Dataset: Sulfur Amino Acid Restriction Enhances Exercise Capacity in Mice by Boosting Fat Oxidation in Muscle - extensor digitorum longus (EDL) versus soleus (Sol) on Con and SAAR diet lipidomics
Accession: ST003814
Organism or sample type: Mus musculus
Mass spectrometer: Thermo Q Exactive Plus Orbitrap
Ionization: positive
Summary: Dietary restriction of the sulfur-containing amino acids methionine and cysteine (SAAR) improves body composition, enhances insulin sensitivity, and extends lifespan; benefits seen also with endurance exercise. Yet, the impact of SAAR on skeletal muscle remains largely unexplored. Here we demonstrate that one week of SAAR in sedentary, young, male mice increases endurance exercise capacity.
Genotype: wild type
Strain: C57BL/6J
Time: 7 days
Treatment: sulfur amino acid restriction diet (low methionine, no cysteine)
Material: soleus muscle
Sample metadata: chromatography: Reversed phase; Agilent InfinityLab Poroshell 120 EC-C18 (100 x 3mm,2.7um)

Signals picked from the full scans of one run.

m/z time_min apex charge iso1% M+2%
346.258 7.07 3.6e5 - - -
688.426 7.07 3.5e5 - - -
375.206 7.09 1.9e6 - - -
389.185 7.09 1.6e6 1 25 -
477.335 7.09 1.1e6 - - -
253.195 7.09 9.2e5 - - -
458.181 7.09 6.4e5 - - -
369.263 7.09 6.1e5 - - -
796.432 7.09 5.4e5 - - -
271.205 7.11 2.2e6 - - -
271.169 7.11 1.8e6 - - -
497.235 7.11 5.1e5 - - -
451.274 7.11 3.9e5 - - -
483.256 7.11 3.6e5 - - -
281.137 7.11 3.3e5 - - -
591.357 7.11 3.1e5 - - -
281.174 7.14 1.4e6 - - -
263.164 7.14 5.7e5 - - -
309.148 7.14 5.0e5 - - -
479.351 7.14 4.1e5 - - -
263.128 7.14 3.6e5 - - -
342.300 7.16 1.9e6 - - -
315.135 7.16 1.5e6 - - -
394.294 7.16 1.5e6 - - -
396.346 7.16 1.3e6 - - -
261.221 7.16 1.2e6 - - -
352.248 7.16 1.2e6 - - -
790.588 7.16 1.0e6 1 50 -
251.200 7.16 9.9e5 - - -
570.378 7.16 8.8e5 - - -
292.234 7.16 6.3e5 - - -
344.162 7.16 5.8e5 - - -
465.245 7.16 5.1e5 - - -
429.180 7.16 4.2e5 - - -
419.247 7.16 3.7e5 - - -
267.122 7.16 3.3e5 - - -
483.295 7.16 3.3e5 - - -
669.345 7.16 3.3e5 - - -
253.158 7.16 3.3e5 - - -
304.284 7.18 7.2e5 - - -
496.311 7.18 7.0e5 - - -
685.340 7.18 4.6e5 - - -
440.264 7.18 3.9e5 - - -
597.324 7.18 3.3e5 - - -
423.273 7.18 3.2e5 - - -
267.174 7.21 2.3e6 1 24 -
298.346 7.21 2.0e6 1 22 -
305.211 7.21 1.5e6 1 24 -
343.190 7.21 1.1e6 - - -
384.346 7.21 5.1e5 - - -
844.572 7.21 4.0e5 2 83 -
425.289 7.21 3.7e5 - - -
287.164 7.23 2.9e6 1 19 -
363.206 7.23 1.0e6 - - -
265.158 7.23 4.0e5 - - -
330.206 7.23 3.8e5 - - -
361.190 7.23 3.8e5 - - -
395.279 7.23 3.7e5 - - -
602.447 7.23 3.1e5 - - -
484.254 7.25 2.0e6 1 24 -
283.168 7.25 1.9e6 - - -
365.268 7.25 1.1e6 - - -
259.205 7.25 6.5e5 - - -
411.273 7.25 4.8e5 - - -
886.464 7.25 4.7e5 - - -
512.394 7.25 4.6e5 - - -
558.421 7.25 4.5e5 - - -
438.321 7.25 4.3e5 - - -
266.154 7.25 3.8e5 - - -
822.559 7.25 3.5e5 2 88 -
562.394 7.25 3.5e5 - - -
253.179 7.28 2.0e6 - - -
484.363 7.28 7.3e5 - - -
540.389 7.28 3.7e5 - - -
452.373 7.28 3.3e5 - - -
572.415 7.28 3.2e5 - - -
307.226 7.30 2.0e6 1 21 -
335.221 7.30 1.9e6 1 22 -
269.164 7.30 1.1e6 - - -
272.294 7.30 7.0e5 - - -
848.630 7.30 6.8e5 1 50 -
406.279 7.30 5.8e5 - - -
357.203 7.30 4.7e5 - - -
341.174 7.30 3.4e5 - - -
293.247 7.32 3.0e6 1 20 -
313.216 7.32 2.1e6 1 24 -
251.164 7.32 1.5e6 - - -
363.170 7.32 1.5e6 - - -
291.195 7.32 9.7e5 - - -
281.189 7.32 9.6e5 - - -
370.258 7.32 7.5e5 - - -
332.243 7.32 5.9e5 - - -
504.353 7.32 5.8e5 - - -
724.449 7.32 5.3e5 - - -
514.395 7.32 5.0e5 - - -
393.262 7.32 4.4e5 - - -
600.468 7.32 4.2e5 - - -
586.395 7.32 4.1e5 - - -
626.374 7.32 3.5e5 - - -
452.337 7.32 3.3e5 - - -
347.185 7.32 3.3e5 - - -
278.219 7.32 3.3e5 - - -
556.420 7.32 3.1e5 - - -
367.284 7.35 2.2e6 1 21 -
516.316 7.35 1.5e6 1 25 -
423.214 7.35 8.0e5 - - -
470.368 7.35 6.9e5 - - -
556.441 7.35 6.9e5 - - -
325.179 7.35 6.5e5 - - -
498.379 7.35 5.8e5 - - -
516.389 7.35 3.6e5 - - -
466.389 7.35 3.5e5 - - -
510.379 7.35 3.3e5 - - -
420.310 7.35 3.3e5 - - -
310.201 7.37 2.6e6 1 17 -
695.449 7.37 1.7e6 1 48 -
333.206 7.37 1.6e6 1 25 -
381.299 7.37 1.6e6 - - -
424.341 7.37 9.3e5 - - -
512.415 7.37 8.7e5 - - -
422.274 7.37 8.5e5 - - -
394.331 7.37 8.3e5 - - -
426.357 7.37 7.6e5 - - -
369.299 7.37 6.4e5 - - -
812.427 7.37 6.0e5 - - -
420.347 7.37 5.4e5 - - -
366.300 7.37 5.4e5 - - -
468.404 7.37 5.2e5 - - -
327.252 7.37 5.0e5 - - -
431.242 7.37 4.8e5 - - -
422.362 7.37 3.9e5 - - -
326.196 7.37 3.7e5 - - -
375.193 7.37 3.4e5 - - -
540.353 7.37 3.4e5 - - -
339.252 7.39 2.3e6 1 22 -
361.234 7.39 1.4e6 1 20 -
353.268 7.39 1.4e6 - - -
454.389 7.39 1.3e6 1 25 -
410.326 7.39 1.2e6 - - -
384.310 7.39 1.1e6 1 22 -
408.347 7.39 1.1e6 1 29 -
468.389 7.39 9.1e5 - - -
472.363 7.39 6.7e5 - - -
424.363 7.39 6.0e5 - - -
448.269 7.39 5.8e5 - - -
796.541 7.39 4.3e5 - - -
704.515 7.39 4.2e5 - - -
434.274 7.42 1.7e6 1 19 -
356.279 7.42 1.2e6 - - -
311.258 7.42 9.9e5 - - -
438.357 7.42 8.8e5 - - -
377.266 7.42 8.7e5 - - -
379.284 7.42 8.2e5 - - -
400.342 7.42 8.1e5 - - -
279.195 7.42 6.0e5 - - -
426.342 7.42 5.6e5 - - -
906.672 7.42 5.4e5 - - -
385.237 7.42 4.7e5 - - -
253.143 7.42 4.0e5 - - -
423.241 7.42 3.0e5 - - -
440.267 7.44 2.4e6 1 22 -
293.211 7.44 1.5e6 - - -
309.206 7.44 1.2e6 - - -
291.268 7.44 1.2e6 - - -
309.278 7.44 1.1e6 - - -
275.237 7.44 9.4e5 - - -
255.231 7.44 9.1e5 - - -
426.321 7.44 8.3e5 - - -
660.489 7.44 5.1e5 - - -
428.373 7.44 4.9e5 - - -
423.310 7.44 4.5e5 - - -
445.223 7.44 3.5e5 - - -
287.200 7.46 2.5e6 1 23 -
329.174 7.46 1.3e6 1 24 -
752.515 7.46 8.3e5 1 44 -
376.284 7.46 8.0e5 - - -
411.310 7.46 4.7e5 - - -
500.335 7.46 4.5e5 - - -
496.399 7.46 3.7e5 - - -
440.336 7.49 2.9e6 1 26 -
323.257 7.49 1.4e6 1 24 -
708.488 7.49 1.2e6 1 47 -
344.243 7.49 8.7e5 - - -
616.463 7.49 8.3e5 - - -
406.331 7.49 7.4e5 - - -
364.284 7.49 6.3e5 - - -
468.368 7.49 5.3e5 - - -
382.316 7.49 5.2e5 - - -
528.389 7.49 4.9e5 - - -
350.269 7.49 4.0e5 - - -
451.304 7.49 3.2e5 - - -
307.263 7.51 2.4e6 1 21 -
358.295 7.51 2.3e6 1 18 -
313.179 7.51 1.7e6 1 23 -
572.436 7.51 9.7e5 - - -
284.177 7.51 8.2e5 - - -
403.201 7.51 6.7e5 - - -
341.268 7.51 6.4e5 - - -
257.153 7.51 6.1e5 - - -
393.299 7.51 5.4e5 - - -
